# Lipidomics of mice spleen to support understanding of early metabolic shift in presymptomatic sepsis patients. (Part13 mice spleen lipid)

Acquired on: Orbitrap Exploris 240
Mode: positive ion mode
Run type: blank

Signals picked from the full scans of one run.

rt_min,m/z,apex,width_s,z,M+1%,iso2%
3.04,763.566,2.9e5,2,-,-,-
3.04,657.194,2.1e5,3,-,-,-
3.04,543.340,1.5e5,7,-,-,-
3.04,354.285,1.5e5,5,-,-,-
3.05,310.310,1.0e6,5,1,22,-
3.05,371.240,3.2e5,3,-,-,-
3.05,760.463,2.4e5,7,-,-,-
3.05,571.430,1.6e5,3,-,-,-
3.05,350.892,1.6e5,5,-,-,-
3.06,659.482,5.1e5,5,2,70,-
3.06,350.254,2.0e5,4,-,-,-
3.06,744.453,1.4e5,8,-,-,-
3.07,282.905,2.2e5,6,-,-,-
3.07,464.131,2.0e5,12,-,-,-
3.07,450.431,1.7e5,3,-,-,-
3.07,514.395,1.6e5,38,-,-,-
3.07,508.188,1.5e5,5,-,-,-
3.08,698.542,1.8e5,3,-,-,-
3.10,672.136,4.5e5,4,1,69,24
3.10,232.928,1.5e5,4,-,-,-
3.10,716.193,1.4e5,3,-,-,-
3.11,688.161,9.7e5,4,1,60,37
3.11,671.135,6.2e5,5,-,-,-
3.11,637.468,5.4e5,5,2,59,-
3.11,779.211,1.4e5,3,-,-,-
3.12,583.208,1.5e5,4,-,-,-
3.13,799.703,9.5e5,2,-,-,-
3.13,324.363,4.6e5,5,1,27,-
3.13,615.456,4.0e5,5,2,104,-
3.14,764.159,1.2e6,3,1,72,57
3.14,654.515,3.3e5,3,-,-,-
3.14,729.117,2.2e5,5,-,-,-
3.15,725.610,2.8e5,5,-,-,-
3.15,875.520,2.0e5,6,-,-,-
3.15,759.650,1.9e5,4,-,-,-
3.15,465.163,1.6e5,3,-,-,-
3.15,372.244,1.6e5,6,-,-,-
3.15,716.437,1.5e5,41,-,-,-
3.15,573.226,1.4e5,5,-,-,-
3.16,427.290,6.4e5,5,1,30,-
3.16,453.254,4.6e5,6,1,32,-
3.16,370.368,4.0e5,4,-,-,-
3.16,825.535,3.9e5,4,1,59,-
3.16,527.220,3.6e5,6,-,-,-
3.16,464.162,3.0e5,5,-,-,-
3.16,768.652,2.7e5,5,-,-,-
3.16,1120.867,2.3e5,3,-,-,-
3.16,786.552,2.2e5,5,-,-,-
3.16,890.466,1.9e5,5,-,-,-
3.16,707.603,1.8e5,5,1,69,-
3.16,461.241,1.7e5,4,-,-,-
3.16,472.285,1.6e5,5,-,-,-
3.16,809.561,1.5e5,4,-,-,-
3.16,1040.633,1.4e5,6,-,-,-
3.17,791.548,2.1e6,4,1,38,30
3.17,397.272,1.9e6,4,1,21,-
3.17,818.567,1.8e6,3,1,44,-
3.17,741.583,1.6e6,4,1,47,12
3.17,785.599,9.1e5,4,1,74,34
3.17,741.092,8.8e5,3,-,-,-
3.17,853.538,8.4e5,5,1,43,14
3.17,763.053,7.7e5,3,1,56,-
3.17,1121.866,7.7e5,3,1,81,-
3.17,768.578,6.2e5,4,-,-,-
3.17,762.570,5.5e5,6,-,-,-
3.17,376.342,5.0e5,4,1,24,-
3.17,840.159,4.3e5,4,1,71,52
3.17,984.212,3.9e5,3,-,-,-
3.17,460.259,3.6e5,3,-,-,-
3.17,429.279,3.5e5,8,-,-,-
3.17,961.182,3.5e5,3,2,104,-
3.17,869.562,3.4e5,4,-,-,-
3.17,1149.856,2.4e5,3,-,-,-
3.17,549.454,2.3e5,3,-,-,-
3.17,654.332,2.1e5,6,1,49,-
3.17,805.568,2.0e5,3,-,-,-
3.17,459.239,1.9e5,4,-,-,-
3.17,1034.677,1.6e5,5,-,-,-
3.17,470.369,1.6e5,35,-,-,-
3.17,1127.884,1.6e5,3,-,-,-
3.17,402.339,1.5e5,4,-,-,-
3.17,298.311,1.5e5,3,-,-,-
3.17,744.585,1.4e5,3,-,-,-
3.18,371.240,7.0e5,6,-,-,-
3.18,760.647,6.4e5,5,-,-,-
3.18,765.606,2.8e5,5,-,-,-
3.18,267.268,2.1e5,4,-,-,-
3.19,690.140,1.9e6,4,1,64,48
3.19,854.488,4.5e5,5,1,57,-
3.19,610.489,4.1e5,3,-,-,-
3.19,785.548,3.3e5,5,-,-,-
3.19,331.248,3.3e5,7,-,-,-
3.19,593.442,3.2e5,4,2,64,-
3.19,310.310,3.1e5,5,-,-,-
3.19,373.081,3.0e5,7,-,-,-
3.19,848.516,2.8e5,7,1,68,-
3.19,640.500,2.8e5,3,-,-,-
3.19,236.168,2.8e5,6,-,-,-
3.19,357.050,2.5e5,6,-,-,-
3.19,931.535,2.1e5,5,-,-,-
3.19,449.097,1.8e5,5,-,-,-
3.19,892.542,1.8e5,40,-,-,-
3.19,936.569,1.7e5,17,-,-,-
3.19,876.527,1.6e5,8,-,-,-
3.19,513.418,1.5e5,4,-,-,-
3.20,792.514,4.4e5,6,-,-,-
3.20,431.068,4.2e5,10,-,-,-
3.20,706.172,2.4e5,3,-,-,-
3.20,556.442,2.2e5,37,-,-,-
3.20,595.208,1.6e5,6,-,-,-
3.22,798.699,1.8e6,4,1,52,-
3.22,336.326,1.6e6,3,1,23,-
3.22,770.668,1.4e6,3,1,46,-
3.22,511.257,8.8e5,5,-,-,-
3.22,597.115,7.0e5,3,1,62,-
3.22,784.684,6.1e5,3,-,-,-
3.22,571.429,3.8e5,3,2,76,-
3.22,797.701,3.8e5,3,-,-,-
3.22,643.176,3.4e5,3,-,-,-
3.22,769.671,3.2e5,3,-,-,-
3.22,580.106,2.6e5,6,-,-,-
3.22,501.227,2.5e5,5,-,-,-
3.22,1006.719,2.4e5,6,-,-,-
3.22,465.250,2.1e5,6,-,-,-
3.22,426.343,1.8e5,8,-,-,-
3.22,258.098,1.8e5,41,-,-,-
3.22,581.104,1.7e5,5,-,-,-
3.22,458.232,1.6e5,6,-,-,-
3.23,593.158,2.2e6,4,1,52,34
3.23,642.175,4.9e5,3,-,-,-
3.23,579.105,4.2e5,5,-,-,-
3.23,656.191,2.5e5,4,-,-,-
3.23,480.214,1.8e5,5,-,-,-
3.23,772.465,1.6e5,4,-,-,-
3.23,227.452,1.5e5,10,-,-,-
3.23,644.495,1.4e5,22,-,-,-
3.24,564.251,1.1e6,3,1,47,23
3.24,543.133,3.9e5,4,-,-,-
3.24,536.220,2.7e5,3,-,-,-
3.24,527.159,2.5e5,3,-,-,-
3.24,468.389,2.3e5,15,-,-,-
3.24,527.434,2.2e5,5,-,-,-
3.24,681.845,1.6e5,11,-,-,-
3.24,227.448,1.5e5,7,-,-,-
3.25,449.115,2.1e6,3,1,22,-
3.25,658.203,1.4e6,3,-,-,-
3.25,635.129,1.1e6,3,1,53,46
3.25,659.205,1.1e6,3,-,-,-
3.25,686.236,8.2e5,3,1,61,33
3.25,672.217,7.9e5,3,1,69,51
3.25,660.203,7.8e5,3,-,-,-
3.25,359.028,5.9e5,5,1,28,-
3.25,523.096,5.0e5,4,1,33,-
3.25,651.101,4.4e5,3,-,-,-
3.25,596.473,4.0e5,3,1,34,-
3.25,549.416,3.4e5,5,-,-,-
3.25,282.905,2.3e5,30,-,-,-
3.25,462.147,2.3e5,3,-,-,-
3.25,222.112,2.0e5,31,-,-,-
3.25,545.131,1.5e5,3,-,-,-
3.25,565.356,1.5e5,7,-,-,-
3.26,631.174,1.8e6,3,-,-,-
3.26,632.169,1.3e6,4,1,46,-
3.26,595.134,5.8e5,3,1,53,-
3.26,566.463,4.0e5,3,-,-,-
3.26,389.397,4.0e5,42,-,-,-
3.26,570.458,2.9e5,23,-,-,-
3.26,203.081,2.7e5,11,-,-,-
3.26,653.101,2.5e5,3,-,-,-
3.26,424.363,2.4e5,36,-,-,-
3.26,720.540,2.3e5,4,3,67,-
3.26,484.384,2.1e5,25,-,-,-
3.26,361.366,1.9e5,27,-,-,-
3.26,284.331,1.5e5,14,-,-,-
3.26,744.261,1.4e5,6,-,-,-
3.27,324.362,1.4e6,5,1,28,-
3.27,537.148,9.1e5,5,1,56,42
3.27,464.374,6.1e5,4,1,29,-
3.27,391.285,5.9e5,4,-,-,-
3.27,976.533,5.1e5,5,1,67,-
3.27,413.266,4.8e5,3,-,-,-
3.27,536.165,2.7e5,5,-,-,-
3.27,512.416,2.3e5,41,-,-,-
3.27,436.342,2.3e5,3,-,-,-
3.27,214.918,1.8e5,30,-,-,-
3.27,804.489,1.7e5,40,-,-,-
3.27,429.241,1.6e5,3,-,-,-
3.27,684.203,1.6e5,20,-,-,-
3.27,380.337,1.5e5,7,-,-,-
3.27,327.201,1.4e5,11,-,-,-
3.28,582.208,2.1e6,4,-,-,-
3.28,559.131,1.6e6,4,1,49,37
3.28,575.105,1.5e6,4,1,39,46
3.28,583.208,1.3e6,4,1,48,23
3.28,596.223,1.0e6,6,1,56,34
3.28,415.037,8.7e5,3,-,-,-
3.28,416.037,4.0e5,3,1,42,-
3.28,482.405,3.7e5,41,1,28,-
3.28,621.101,2.7e5,3,1,45,-
3.28,549.917,1.7e5,5,-,-,-
3.28,558.422,1.4e5,36,-,-,-
3.29,507.103,2.0e6,4,1,46,34
3.29,778.211,1.5e6,4,-,-,-
3.29,779.212,1.3e6,3,1,79,35
3.29,505.086,5.3e5,4,1,51,-
3.29,527.402,3.8e5,3,2,56,-
3.29,684.257,2.5e5,10,1,60,30
3.29,432.068,1.7e5,5,-,-,-
3.30,568.192,1.8e6,4,1,50,34
3.30,521.118,1.4e6,3,1,43,26
3.30,470.420,1.2e6,3,1,32,-
3.30,649.124,4.1e5,6,-,-,-
3.30,633.149,3.5e5,5,1,61,-
3.30,650.125,2.8e5,7,-,-,-
3.30,552.161,2.5e5,3,1,53,-
3.30,614.170,2.4e5,6,-,-,-
3.30,642.210,2.4e5,4,1,57,-
3.30,651.124,2.3e5,5,-,-,-
3.30,653.125,1.8e5,8,-,-,-
3.31,656.226,1.7e6,10,1,61,44
3.31,552.447,5.4e5,3,-,-,-
3.31,764.159,4.0e5,4,1,64,-
3.31,690.161,2.9e5,6,1,59,-
3.31,672.243,2.6e5,7,-,-,-
3.32,522.436,2.7e5,4,1,34,-
3.32,505.389,1.5e5,5,-,-,-
3.33,342.337,1.4e5,5,-,-,-
3.35,840.159,4.8e5,4,1,77,66
3.35,896.221,2.0e5,3,1,66,62
3.36,594.159,7.7e5,4,-,-,-
3.36,595.157,5.2e5,4,1,38,17
3.36,868.189,2.2e5,5,1,52,67
3.37,508.421,4.1e5,3,1,29,-
3.37,690.139,3.5e5,3,1,61,50
3.39,478.410,1.8e5,3,-,-,-
3.40,524.130,5.6e5,3,1,46,29
3.41,778.211,7.7e5,5,-,-,-
3.41,779.212,6.5e5,4,1,75,36
3.41,613.145,2.0e5,3,-,-,-
3.43,483.134,2.6e5,3,-,-,-
3.43,340.285,1.8e5,4,2,54,-
3.44,355.070,2.2e6,5,1,27,22
3.44,299.062,1.7e6,5,-,-,-
3.44,461.151,9.1e5,3,1,49,26
3.44,298.082,7.1e5,4,-,-,-
3.44,506.209,6.8e5,3,1,39,27
3.44,499.107,5.3e5,4,1,46,34
3.44,299.078,4.6e5,4,1,17,-
3.44,221.084,4.0e5,4,-,-,-
3.44,239.095,3.9e5,3,1,12,-
3.44,300.061,3.8e5,4,-,-,-
3.44,375.095,2.6e5,4,-,-,-
3.44,634.149,2.4e5,2,-,-,-
3.44,464.394,2.0e5,3,-,-,-
3.44,759.567,2.0e5,7,-,-,-
3.46,431.068,1.7e6,3,1,40,27
3.46,649.124,6.6e5,3,1,57,-
3.46,281.051,5.9e5,4,1,19,16
3.46,684.258,5.6e5,4,1,60,-
3.46,301.058,2.5e5,4,-,-,-
3.46,415.037,1.9e5,5,-,-,-
3.46,203.086,1.9e5,6,-,-,-
3.47,521.118,2.2e6,4,1,52,25
3.47,593.158,2.0e6,3,1,57,-
3.47,670.242,1.0e6,5,1,57,-
3.47,611.168,8.4e5,3,-,-,-
3.47,612.166,6.4e5,4,1,63,-
3.47,429.089,6.2e5,4,1,37,23
3.47,563.074,4.1e5,4,1,53,41
3.47,503.107,3.6e5,4,1,47,35
3.47,447.099,3.1e5,4,-,-,-
3.47,645.189,2.2e5,3,-,-,-
3.47,740.221,2.0e5,11,-,-,-
3.47,520.333,1.8e5,40,-,-,-
3.47,566.176,1.7e5,5,1,40,-
3.47,658.511,1.7e5,30,1,38,-
3.47,543.340,1.6e5,7,2,52,-
3.48,686.235,1.1e6,3,1,68,48
3.48,523.096,8.0e5,3,1,33,33
3.48,360.363,4.9e5,43,-,-,-
3.48,640.231,3.8e5,3,1,47,-
3.48,875.294,3.2e5,5,1,80,56
3.48,579.105,2.8e5,4,-,-,-
3.48,644.189,2.6e5,3,-,-,-
3.48,697.099,2.4e5,3,1,59,-
3.48,475.004,2.4e5,3,1,35,-
3.48,580.106,2.0e5,3,-,-,-
3.48,704.214,1.7e5,10,-,-,-
3.48,657.192,1.5e5,5,-,-,-
3.49,884.191,1.6e5,5,-,-,-
3.49,894.220,1.6e5,5,1,70,94
3.51,671.135,1.8e5,3,1,65,40
3.52,653.128,1.7e5,3,1,50,40
3.52,716.193,1.7e5,4,1,59,-
3.54,690.140,7.7e5,4,1,66,46
3.56,473.318,4.2e5,3,1,44,-
3.56,476.306,1.6e5,41,-,-,-
3.58,546.407,8.6e5,4,1,36,-
3.58,631.195,4.6e5,11,1,37,-
3.58,518.373,2.2e5,5,-,-,-
3.58,540.447,2.1e5,31,-,-,-
3.58,683.314,1.7e5,4,-,-,-
3.59,580.192,1.6e6,3,1,48,28
3.59,297.082,1.1e6,5,1,25,-
3.59,559.074,9.6e5,3,1,46,40
3.59,503.107,8.7e5,3,1,45,27
3.59,300.061,6.0e5,4,-,-,-
3.59,281.052,5.6e5,5,-,-,-
3.59,203.086,3.6e5,3,-,-,-
3.59,242.121,2.4e5,25,-,-,-
3.59,288.922,2.3e5,29,-,-,-
3.59,565.161,2.3e5,3,-,-,-
3.59,564.160,2.2e5,5,-,-,-
3.59,225.061,2.1e5,3,-,-,-
3.59,927.189,1.8e5,4,-,-,-
3.59,640.231,1.6e5,2,-,-,-
3.59,282.052,1.4e5,3,-,-,-
3.60,202.078,1.6e6,4,1,13,-
3.60,225.043,3.4e5,5,-,-,-
3.60,301.058,3.3e5,5,-,-,-
3.60,543.100,3.2e5,3,1,39,-
3.60,350.892,2.0e5,27,-,-,-
3.60,248.059,1.9e5,3,-,-,-
3.60,662.497,1.7e5,5,-,-,-
3.60,759.568,1.7e5,9,-,-,-
3.60,839.179,1.7e5,4,-,-,-
3.60,564.359,1.6e5,4,-,-,-
3.60,587.868,1.5e5,5,-,-,-
3.60,804.142,1.5e5,3,-,-,-
3.60,776.233,1.5e5,25,1,76,-
3.61,688.198,5.2e5,3,1,66,42
3.61,552.160,2.9e5,5,1,40,-
3.61,840.172,2.0e5,4,-,-,-
3.61,838.179,1.9e5,5,-,-,-
3.61,701.527,1.5e5,12,3,112,-
3.62,852.231,2.4e5,5,1,57,-
3.63,478.178,1.1e6,4,1,42,29
3.63,355.070,1.1e6,4,1,26,18
3.63,499.107,3.0e5,3,1,39,-
3.63,483.133,1.5e5,3,-,-,-
3.64,362.298,2.0e6,4,2,52,-
3.65,688.162,6.6e5,5,1,59,47
3.76,747.219,1.9e6,6,-,-,-
3.81,633.151,2.0e6,4,-,-,-
3.81,634.151,1.6e6,4,-,-,-
3.82,649.123,1.4e6,3,-,-,-
3.84,224.063,2.7e5,4,-,-,-
3.85,554.176,6.4e5,33,-,-,-
3.85,719.229,2.5e5,3,-,-,-
3.85,616.463,2.3e5,3,-,-,-
3.85,344.228,2.1e5,7,-,-,-
3.86,759.903,2.3e5,9,-,-,-
3.86,538.146,1.8e5,8,-,-,-
3.87,354.409,1.4e6,5,1,29,-
3.87,612.165,4.2e5,6,-,-,-
3.87,716.437,1.4e5,17,-,-,-
3.88,502.498,2.7e5,3,-,-,-
3.89,735.223,2.0e5,4,-,-,-
3.89,492.193,1.8e5,3,-,-,-
3.90,669.154,6.0e5,4,-,-,-
3.90,670.154,4.7e5,3,1,56,36
3.90,709.145,4.5e5,4,1,64,-
3.90,764.179,2.2e5,4,-,-,-
3.94,376.298,4.0e5,5,1,25,-
3.95,422.294,8.8e5,4,1,21,-
3.95,321.315,8.1e5,4,1,22,-
3.95,697.658,5.3e5,4,1,53,-
3.95,490.282,1.9e5,5,-,-,-
3.95,543.340,1.5e5,8,-,-,-
3.95,497.316,1.5e5,3,-,-,-
3.96,716.194,3.5e5,5,1,47,37
3.96,426.343,1.5e5,24,-,-,-
3.96,658.510,1.4e5,7,-,-,-
3.96,936.567,1.4e5,6,-,-,-
3.97,744.224,6.0e5,4,1,61,54
3.97,653.124,1.5e5,6,-,-,-
3.99,759.569,1.9e5,16,-,-,-
3.99,326.378,1.5e5,5,-,-,-
4.05,822.147,2.1e6,5,1,73,59
4.05,593.158,7.8e5,5,1,61,32
4.05,836.255,2.4e5,3,1,81,79
4.05,808.223,1.8e5,3,1,62,-
4.05,371.241,1.7e5,5,-,-,-
4.05,778.583,1.6e5,16,-,-,-
4.06,669.155,2.2e6,4,1,64,49
4.06,760.255,2.1e6,4,1,74,51
4.06,746.238,1.4e6,4,1,63,49
4.06,706.193,1.3e6,3,1,53,25
4.06,709.148,1.2e6,5,1,72,54
4.06,725.121,6.4e5,5,1,66,54
4.06,850.179,3.8e5,5,-,-,-
4.06,851.179,3.6e5,3,1,74,42
4.06,805.121,2.3e5,4,1,72,67
4.06,864.194,1.9e5,5,1,69,59
4.06,730.208,1.8e5,4,1,55,-
4.06,878.210,1.8e5,4,1,82,98
4.06,597.115,1.5e5,3,-,-,-
4.06,718.208,1.4e5,3,1,61,-
4.09,656.226,5.1e5,17,-,-,-
4.09,429.089,3.9e5,7,1,45,26
